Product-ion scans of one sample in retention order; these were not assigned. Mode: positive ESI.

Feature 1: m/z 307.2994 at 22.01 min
- Strong, above 50% of base peak: 56.986,81.071,97.106,111.010,121.052
- Medium, 15-50%: 71.079,83.055,95.111,107.093,109.046,125.047,149.084,251.078,289.284

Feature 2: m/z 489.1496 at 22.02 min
- Strong, above 50% of base peak: 105.052,377.081,433.318
- Medium, 15-50%: 119.054,122.983,321.173,364.321,377.402,411.078,419.247
- Weak, below 15%: 73.104,135.007,418.810,471.037

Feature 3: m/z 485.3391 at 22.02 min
- Strong, above 50% of base peak: 430.253
- Medium, 15-50%: 60.020,102.120,374.299,468.291
- Weak, below 15%: 88.030,202.125,203.116,345.355,372.950,379.271,397.119,429.187,469.241

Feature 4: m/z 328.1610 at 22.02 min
- Strong, above 50% of base peak: 221.125,239.033
- Medium, 15-50%: 98.953,225.038
- Weak, below 15%: 56.966,73.057,76.002,83.030,95.005,109.121,137.040,153.122,202.069,233.971

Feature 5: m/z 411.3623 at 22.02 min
- Strong, above 50% of base peak: 56.994,71.052,175.166,201.090,215.080
- Medium, 15-50%: 69.068,81.028,83.117,97.088,109.066,149.046,158.997,186.952,327.181

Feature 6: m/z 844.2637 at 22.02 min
- Strong, above 50% of base peak: 184.116
- Medium, 15-50%: 86.093,661.532,785.410
- Weak, below 15%: 226.207,308.258,310.237,555.722,571.733,572.248,603.893,701.783,765.265,771.527

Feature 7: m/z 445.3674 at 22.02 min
- Strong, above 50% of base peak: 99.023,139.005,203.166,359.990
- Medium, 15-50%: 56.976,69.022,71.081,83.038,95.114,97.127,111.123,140.091,204.124,308.340

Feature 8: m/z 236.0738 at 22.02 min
- Strong, above 50% of base peak: 140.948,219.060
- Medium, 15-50%: 56.950,95.081,180.061
- Weak, below 15%: 56.008,57.948,77.037,96.984,104.046,104.957,107.111,133.064,179.060

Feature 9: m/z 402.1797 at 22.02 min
- Strong, above 50% of base peak: 222.049,225.040,226.035,239.074,239.977,296.083
- Medium, 15-50%: 99.032,149.089,167.037,221.073,295.137,299.026,300.077,347.103

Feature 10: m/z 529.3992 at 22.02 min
- Strong, above 50% of base peak: 104.079,184.060
- Medium, 15-50%: 185.116,369.347,512.387
- Weak, below 15%: 56.968,81.017,86.069,127.140,347.355,418.259,470.487,474.309

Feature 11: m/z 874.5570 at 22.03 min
- Strong, above 50% of base peak: 464.329,576.386
- Medium, 15-50%: 104.135,184.069
- Weak, below 15%: 86.041,405.252,482.306,575.947

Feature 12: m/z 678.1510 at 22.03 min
- Strong, above 50% of base peak: 154.098
- Medium, 15-50%: 184.097,385.789,427.807,469.828,511.849,526.922,554.043
- Weak, below 15%: 69.020,200.042,357.824,384.880,400.765,426.833

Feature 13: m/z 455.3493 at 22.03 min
- Strong, above 50% of base peak: 57.005,81.041,123.063,231.085,239.239,240.296,315.158
- Medium, 15-50%: 70.994,72.008,95.108,124.072,343.074,399.308,419.394

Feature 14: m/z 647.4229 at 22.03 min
- Strong, above 50% of base peak: 535.358,591.455
- Medium, 15-50%: 184.022,479.218
- Weak, below 15%: 423.257,550.475

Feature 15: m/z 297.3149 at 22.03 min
- Strong, above 50% of base peak: 56.999,227.030
- Medium, 15-50%: 69.101,71.047,73.071,81.117,83.058,91.032,97.030,111.037,133.011,225.041,226.006,283.011

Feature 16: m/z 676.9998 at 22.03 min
- Strong, above 50% of base peak: 154.053,386.833,428.862,470.771,512.881,555.020
- Medium, 15-50%: 155.095,358.812,401.763,402.686,443.818,486.032,527.777,549.371

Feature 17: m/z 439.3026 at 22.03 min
- Strong, above 50% of base peak: 379.244,383.240
- Medium, 15-50%: 56.942,71.043,81.007,85.098,95.104,111.043,123.150,127.159,327.025
- Weak, below 15%: 137.079,215.057,403.381

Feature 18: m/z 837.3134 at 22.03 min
- Strong, above 50% of base peak: 126.064,154.177,184.120
- Medium, 15-50%: 81.025,109.012,123.152,181.887,300.976,427.190,459.730,469.301,539.240,654.322,700.540

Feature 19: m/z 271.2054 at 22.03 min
- Strong, above 50% of base peak: 56.956,109.095,141.980,147.135,253.077
- Medium, 15-50%: 69.000,83.057,94.961,99.088,187.076,211.035,215.083,228.849,229.186

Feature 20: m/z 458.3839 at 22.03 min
- Strong, above 50% of base peak: 127.150,203.122
- Medium, 15-50%: 71.025,109.052,133.023,152.951,181.080,199.050,308.289,402.294
- Weak, below 15%: 89.018,165.001,185.187,439.996

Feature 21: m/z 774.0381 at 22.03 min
- Strong, above 50% of base peak: 183.963,239.105,424.779,466.818,508.918,512.730,540.932
- Medium, 15-50%: 221.085,314.383,354.953,524.930,576.803,713.834,714.212

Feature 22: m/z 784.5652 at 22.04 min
- Strong, above 50% of base peak: 184.090
- Medium, 15-50%: 184.999
- Weak, below 15%: 86.101,186.033,187.068

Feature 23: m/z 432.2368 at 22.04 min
- Strong, above 50% of base peak: 167.014
- Medium, 15-50%: 57.005,69.069,71.044,82.995,85.080,97.110,99.028,111.143,119.088,120.147,148.981,150.944,168.068

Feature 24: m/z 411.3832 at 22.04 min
- Strong, above 50% of base peak: 56.974,71.014,83.103,95.027,175.104,187.126,201.121,215.207,327.166
- Medium, 15-50%: 80.970,85.050,109.048,149.054,355.726

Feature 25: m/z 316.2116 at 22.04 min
- Strong, above 50% of base peak: 216.186
- Medium, 15-50%: 57.012,80.970,84.971,121.104,122.096,123.107,139.144,149.017,149.970,176.083,203.020,203.998,227.138

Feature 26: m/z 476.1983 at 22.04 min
- Strong, above 50% of base peak: 367.094,423.180
- Medium, 15-50%: 142.097,372.066
- Weak, below 15%: 123.119,223.118,227.041,228.063,239.091,241.058,242.067,298.049,423.760,461.349

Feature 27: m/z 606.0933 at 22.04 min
- Strong, above 50% of base peak: 85.007,128.025,225.000,239.088,495.288
- Medium, 15-50%: 86.000,129.007,149.032,184.080,220.951,295.101,298.870,551.314
- Weak, below 15%: 284.841

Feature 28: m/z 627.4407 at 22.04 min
- Strong, above 50% of base peak: 461.356,571.425
- Medium, 15-50%: 431.254,487.366,527.438
- Weak, below 15%: 224.995,297.150,375.235,449.314,459.285,471.360,515.390,525.477,543.378

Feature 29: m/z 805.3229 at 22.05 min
- Strong, above 50% of base peak: 184.119,267.294
- Weak, below 15%: 86.089,185.022,310.316

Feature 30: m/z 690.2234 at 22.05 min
- Strong, above 50% of base peak: 230.234
- Medium, 15-50%: 184.125
- Weak, below 15%: 85.081,86.033,244.171,357.412,468.992,592.519,672.610

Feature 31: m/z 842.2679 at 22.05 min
- Strong, above 50% of base peak: 184.065,262.202
- Medium, 15-50%: 518.482
- Weak, below 15%: 86.091,124.913,286.336,500.503,570.052,627.964,641.843,656.345,659.282,684.039,783.496

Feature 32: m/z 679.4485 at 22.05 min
- Strong, above 50% of base peak: 549.268,605.408,661.455
- Medium, 15-50%: 119.113,184.097,493.282,511.278,567.313,623.445
- Weak, below 15%: 155.009,439.110,493.758,495.291,661.992

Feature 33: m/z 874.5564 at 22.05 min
- Strong, above 50% of base peak: 693.566
- Medium, 15-50%: 817.559
- Weak, below 15%: 146.895,184.108,262.248,464.381,465.398,466.330,576.311,577.374,578.377,599.558,671.576,694.052

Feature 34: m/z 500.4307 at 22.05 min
- Strong, above 50% of base peak: 74.048
- Medium, 15-50%: 203.108,444.276
- Weak, below 15%: 56.970,102.043,185.180,228.967,262.212,314.349,388.350,441.389,443.263,465.438,482.419

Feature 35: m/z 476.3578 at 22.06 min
- Strong, above 50% of base peak: 149.020,221.115,224.990,239.076,295.144,299.034,369.136
- Medium, 15-50%: 167.047,281.063,381.303
- Weak, below 15%: 73.099,91.073,226.967,313.085

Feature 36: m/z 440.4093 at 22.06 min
- Strong, above 50% of base peak: 340.412
- Medium, 15-50%: 300.304
- Weak, below 15%: 56.899,68.993,82.941,85.106,89.038,95.048,100.947,109.088,123.107,184.209,283.220,380.183

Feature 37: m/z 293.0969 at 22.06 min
- Strong, above 50% of base peak: 122.954
- Medium, 15-50%: 57.014,101.048,148.943
- Weak, below 15%: 58.944,70.966,81.014,95.038,102.058,109.145,120.996,193.082,196.998,275.091

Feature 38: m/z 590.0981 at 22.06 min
- Strong, above 50% of base peak: 86.074
- Medium, 15-50%: 68.050,69.033,130.030
- Weak, below 15%: 61.893,89.041,112.029,133.055,356.825,357.969,372.896,399.762,456.757,490.020

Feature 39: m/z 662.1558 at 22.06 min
- Strong, above 50% of base peak: 412.789,454.920,496.890,511.874,538.932,620.801
- Medium, 15-50%: 184.036,384.742,427.744,469.743,483.845,525.835,551.375,607.467

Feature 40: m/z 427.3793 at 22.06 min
- Strong, above 50% of base peak: 203.089,204.060
- Medium, 15-50%: 71.068,139.079,140.151,185.097,186.155
- Weak, below 15%: 56.991,72.057,81.057,97.133,121.079,122.110,187.077

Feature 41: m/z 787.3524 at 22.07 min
- Strong, above 50% of base peak: 314.312
- Weak, below 15%: 184.046,770.330

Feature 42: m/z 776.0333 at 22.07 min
- Strong, above 50% of base peak: 86.050
- Medium, 15-50%: 68.983,426.789,468.883,510.947,514.823,542.990,578.956,605.934,715.956
- Weak, below 15%: 441.801,483.835,526.885,564.989

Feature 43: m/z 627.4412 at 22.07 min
- Strong, above 50% of base peak: 462.268,572.431
- Medium, 15-50%: 432.326,461.347,488.342
- Weak, below 15%: 181.987,431.216,450.311,472.376,487.385,526.358,528.386,544.540,571.502

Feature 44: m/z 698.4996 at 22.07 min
- Strong, above 50% of base peak: 264.231
- Medium, 15-50%: 518.605
- Weak, below 15%: 119.063,225.043,239.054,267.266,272.222,282.310,295.085,299.039,413.358,506.571,520.531,536.550

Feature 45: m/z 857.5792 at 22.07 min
- Strong, above 50% of base peak: 184.050
- Medium, 15-50%: 185.031,186.088
- Weak, below 15%: 86.117,87.099,124.947

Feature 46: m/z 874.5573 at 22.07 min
- Strong, above 50% of base peak: 694.540
- Medium, 15-50%: 146.992,818.474
- Weak, below 15%: 184.041,465.400,672.565,693.603,694.098,694.986,695.403

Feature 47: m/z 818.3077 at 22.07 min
- Strong, above 50% of base peak: 184.078,694.540
- Medium, 15-50%: 146.852,490.008,635.614,738.651
- Weak, below 15%: 162.840,185.063,490.355,533.830,672.753,694.959,759.595,772.313

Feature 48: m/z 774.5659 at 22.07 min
- Strong, above 50% of base peak: 184.091
- Medium, 15-50%: 185.070
- Weak, below 15%: 86.071,221.131,297.036,329.115,426.721,469.277,510.892,514.725,542.832,578.965,715.969,716.536

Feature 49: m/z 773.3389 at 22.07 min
- Strong, above 50% of base peak: 184.047
- Medium, 15-50%: 97.083,314.317,490.033,491.128,534.190,534.987
- Weak, below 15%: 68.916,185.121,221.059,225.093,239.122,268.276,269.263

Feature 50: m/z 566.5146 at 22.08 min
- Strong, above 50% of base peak: 84.975,425.413
- Medium, 15-50%: 104.039,507.461
- Weak, below 15%: 59.895,95.055,102.111,123.119,183.912,405.217,454.373,507.150,510.175,531.410

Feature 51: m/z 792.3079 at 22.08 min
- Strong, above 50% of base peak: 184.118
- Weak, below 15%: 96.920,185.164,268.161,269.070,270.258,450.657,489.863,498.760,535.036,550.328,748.105,774.223,774.638

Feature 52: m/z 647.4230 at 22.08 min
- Strong, above 50% of base peak: 537.351,593.445
- Medium, 15-50%: 183.985
- Weak, below 15%: 425.266,469.192,469.523,479.234,480.076,481.313,497.138,536.256,537.012,592.421,593.086

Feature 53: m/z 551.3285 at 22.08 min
- Strong, above 50% of base peak: 221.049,222.092,225.039,239.092,240.089,370.083,495.279
- Medium, 15-50%: 104.113,226.041,295.069,296.121,299.118,300.035,492.287

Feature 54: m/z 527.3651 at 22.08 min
- Strong, above 50% of base peak: 415.315,471.313
- Weak, below 15%: 83.019,85.017,89.112,100.107,125.029,133.068,184.014,303.073,327.362,359.113,509.317,510.042

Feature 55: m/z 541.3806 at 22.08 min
- Strong, above 50% of base peak: 431.299,487.276
- Medium, 15-50%: 430.310
- Weak, below 15%: 104.083,297.120,375.167,441.208,461.383,484.296,486.249,486.558,488.049,490.428,525.441

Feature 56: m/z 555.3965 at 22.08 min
- Strong, above 50% of base peak: 499.393
- Medium, 15-50%: 443.285
- Weak, below 15%: 184.115,264.330,387.215,443.757,500.149

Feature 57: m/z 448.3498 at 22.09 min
- Strong, above 50% of base peak: 149.011
- Medium, 15-50%: 150.032
- Weak, below 15%: 56.989,58.046,71.078,72.058,85.090,86.100,167.035,168.025,171.091,199.124,360.792,362.013

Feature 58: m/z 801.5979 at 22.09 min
- Strong, above 50% of base peak: 184.083
- Medium, 15-50%: 619.514
- Weak, below 15%: 86.116,147.012,185.058,222.136,341.102,342.273,354.197,536.364,537.302,597.537,743.586

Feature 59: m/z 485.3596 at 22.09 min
- Strong, above 50% of base peak: 429.235
- Medium, 15-50%: 373.211
- Weak, below 15%: 102.082,184.115,202.157,317.084,425.438,467.227

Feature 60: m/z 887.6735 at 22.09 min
- Strong, above 50% of base peak: 441.375
- Medium, 15-50%: 314.302,469.327,619.545,802.497
- Weak, below 15%: 146.950,425.375,485.424,620.016,743.570,870.214

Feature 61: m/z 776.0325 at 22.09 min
- Strong, above 50% of base peak: 86.029,543.915
- Medium, 15-50%: 69.051,87.081,384.781,385.662,427.729,469.874,511.920,515.701,579.934,606.974,716.886,717.391

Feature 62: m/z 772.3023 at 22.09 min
- Strong, above 50% of base peak: 184.086,490.098,491.114
- Medium, 15-50%: 69.093,83.060,97.125,269.324,295.220,314.205,533.971,535.074
- Weak, below 15%: 111.094,185.098,268.279

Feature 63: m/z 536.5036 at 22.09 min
- Strong, above 50% of base peak: 264.257
- Medium, 15-50%: 252.267,282.270,299.050,518.544
- Weak, below 15%: 149.054,166.914,184.019,254.239,272.297,280.896,345.024,414.984,506.478

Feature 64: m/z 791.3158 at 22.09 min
- Strong, above 50% of base peak: 269.262,490.212,491.038,534.041,773.312
- Medium, 15-50%: 68.987,83.014,97.125,184.091,267.328,270.248,489.828,534.971
- Weak, below 15%: 295.273

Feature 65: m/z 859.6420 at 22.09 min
- Strong, above 50% of base peak: 413.391
- Medium, 15-50%: 184.067,469.226
- Weak, below 15%: 119.118,185.127,188.920,262.242,263.122,301.120,427.172,441.365,469.551,469.893,599.592

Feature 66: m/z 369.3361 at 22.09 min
- Strong, above 50% of base peak: 149.034,167.013,299.029
- Medium, 15-50%: 281.128,327.107
- Weak, below 15%: 57.025,73.022,85.020,90.980,99.091,109.091,127.067,225.028,282.995

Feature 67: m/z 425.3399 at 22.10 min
- Strong, above 50% of base peak: 71.011,85.098,154.958
- Medium, 15-50%: 68.925,80.988,95.026,109.111,127.094,229.036
- Weak, below 15%: 57.073,123.111,203.135,313.182,407.352

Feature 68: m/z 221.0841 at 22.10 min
- Strong, above 50% of base peak: 148.958
- Medium, 15-50%: 73.046,91.019,93.054
- Weak, below 15%: 56.994,68.974,74.957,91.990,95.034,107.095,109.107,121.043,138.988,177.122

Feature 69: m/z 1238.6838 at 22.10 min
- Strong, above 50% of base peak: 469.423
- Medium, 15-50%: 407.963,469.054,740.194,792.352,825.407,835.916,888.531,1197.359
- Weak, below 15%: 471.688,482.274,719.407,799.977,923.880

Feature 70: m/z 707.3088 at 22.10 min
- Strong, above 50% of base peak: 85.968,129.984,184.015,230.199
- Medium, 15-50%: 68.934,84.107,407.875,408.222,475.955,690.186,690.639
- Weak, below 15%: 133.068,185.026,376.161

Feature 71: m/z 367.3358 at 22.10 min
- Strong, above 50% of base peak: 197.048
- Medium, 15-50%: 56.938,81.032,159.068,199.114,213.258,255.070,311.210
- Weak, below 15%: 69.092,71.102,95.073,147.086,161.048,349.234

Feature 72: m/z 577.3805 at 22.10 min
- Strong, above 50% of base peak: 465.305,521.370
- Weak, below 15%: 409.215

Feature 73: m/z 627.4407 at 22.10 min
- Strong, above 50% of base peak: 356.119,357.085,358.037,463.317,573.389
- Medium, 15-50%: 73.043,182.057,223.066,224.026,285.109,300.138,301.950,372.212,373.997

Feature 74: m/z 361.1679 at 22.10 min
- Strong, above 50% of base peak: 228.985
- Medium, 15-50%: 197.038,213.047,214.954,279.070,295.034
- Weak, below 15%: 95.046,128.982,199.014,211.090,230.921,281.009,297.126,305.155

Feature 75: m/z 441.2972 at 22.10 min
- Strong, above 50% of base peak: 99.089
- Medium, 15-50%: 109.062,158.992,181.096,315.177,352.071,381.326
- Weak, below 15%: 56.967,71.035,95.048,97.038,135.054,265.331,341.310

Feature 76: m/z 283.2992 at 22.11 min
- Strong, above 50% of base peak: 142.101
- Medium, 15-50%: 88.064
- Weak, below 15%: 54.918,83.077

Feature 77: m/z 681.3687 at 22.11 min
- Strong, above 50% of base peak: 119.032,314.365
- Medium, 15-50%: 664.386
- Weak, below 15%: 133.055,267.335

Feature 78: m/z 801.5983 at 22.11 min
- Strong, above 50% of base peak: 184.124
- Medium, 15-50%: 185.068,620.429
- Weak, below 15%: 86.052,186.039,222.068,341.185,342.079,355.161,538.409,598.553,619.437,744.309,744.658

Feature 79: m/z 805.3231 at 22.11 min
- Strong, above 50% of base peak: 184.055
- Medium, 15-50%: 184.965,185.981,268.312,269.260,772.266
- Weak, below 15%: 86.073,187.159,267.265,311.198,312.201,489.981,533.965,534.392

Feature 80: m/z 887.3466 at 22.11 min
- Strong, above 50% of base peak: 314.316
- Medium, 15-50%: 441.237,870.388
- Weak, below 15%: 100.115,147.004,244.235,425.447,469.358,572.404,619.436,627.470,743.342,802.639,870.747

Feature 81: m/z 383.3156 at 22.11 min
- Strong, above 50% of base peak: 57.035,66.997,70.996,81.026,85.091,95.053,109.116
- Medium, 15-50%: 83.093,97.083,113.036,173.023,187.085,197.044,315.361

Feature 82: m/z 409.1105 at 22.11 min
- Strong, above 50% of base peak: 353.119
- Medium, 15-50%: 229.011,259.047,271.028
- Weak, below 15%: 56.999,69.037,71.063,80.958,82.988,95.037,97.131,109.030,202.113,274.960

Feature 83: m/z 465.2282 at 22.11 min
- Strong, above 50% of base peak: 409.290
- Medium, 15-50%: 353.112
- Weak, below 15%: 56.949,71.014,81.070,95.114,123.167,127.154,195.014,315.250,361.064,361.966,405.288,430.483

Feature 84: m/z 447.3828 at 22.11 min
- Strong, above 50% of base peak: 149.002
- Weak, below 15%: 57.086,71.056,85.097,99.023,165.070,167.022,360.941,429.345

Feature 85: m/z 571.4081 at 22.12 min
- Strong, above 50% of base peak: 125.033,431.229,469.396
- Medium, 15-50%: 95.013,113.130,121.107,375.118,449.364,461.351,471.272,487.263,515.288,527.375
- Weak, below 15%: 123.143

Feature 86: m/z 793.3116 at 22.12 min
- Strong, above 50% of base peak: 86.062,184.012
- Medium, 15-50%: 68.927,130.002
- Weak, below 15%: 83.053,84.011,86.959,111.958,185.015,490.027,490.960,522.103,546.182,590.129

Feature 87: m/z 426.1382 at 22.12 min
- Strong, above 50% of base peak: 314.236,355.835,370.269
- Medium, 15-50%: 56.951,71.014,81.065,85.084,101.056,155.051,228.952,271.033,383.681
- Weak, below 15%: 72.088,156.037

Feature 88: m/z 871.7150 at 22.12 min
- Strong, above 50% of base peak: 469.372
- Medium, 15-50%: 184.061,425.397
- Weak, below 15%: 185.120,314.292,315.337,453.297

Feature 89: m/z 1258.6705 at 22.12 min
- Strong, above 50% of base peak: 469.338,812.330
- Weak, below 15%: 259.218,374.384,521.472,533.367,643.460,696.511,705.627,857.173,887.260,955.395,1134.274,1180.287

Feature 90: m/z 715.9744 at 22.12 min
- Strong, above 50% of base peak: 384.837,468.906,510.837
- Medium, 15-50%: 399.731,426.957,441.827,483.841,514.936,542.937,563.961,578.838,579.203,591.978,606.002

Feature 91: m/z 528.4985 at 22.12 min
- Strong, above 50% of base peak: 102.082,104.109,184.051
- Medium, 15-50%: 472.307,510.370
- Weak, below 15%: 71.055,82.998,85.107,88.946,97.067,133.036,416.110,444.735,472.826

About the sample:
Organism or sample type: Homo sapiens
Instrument: Orbitrap Eclipse
Preparation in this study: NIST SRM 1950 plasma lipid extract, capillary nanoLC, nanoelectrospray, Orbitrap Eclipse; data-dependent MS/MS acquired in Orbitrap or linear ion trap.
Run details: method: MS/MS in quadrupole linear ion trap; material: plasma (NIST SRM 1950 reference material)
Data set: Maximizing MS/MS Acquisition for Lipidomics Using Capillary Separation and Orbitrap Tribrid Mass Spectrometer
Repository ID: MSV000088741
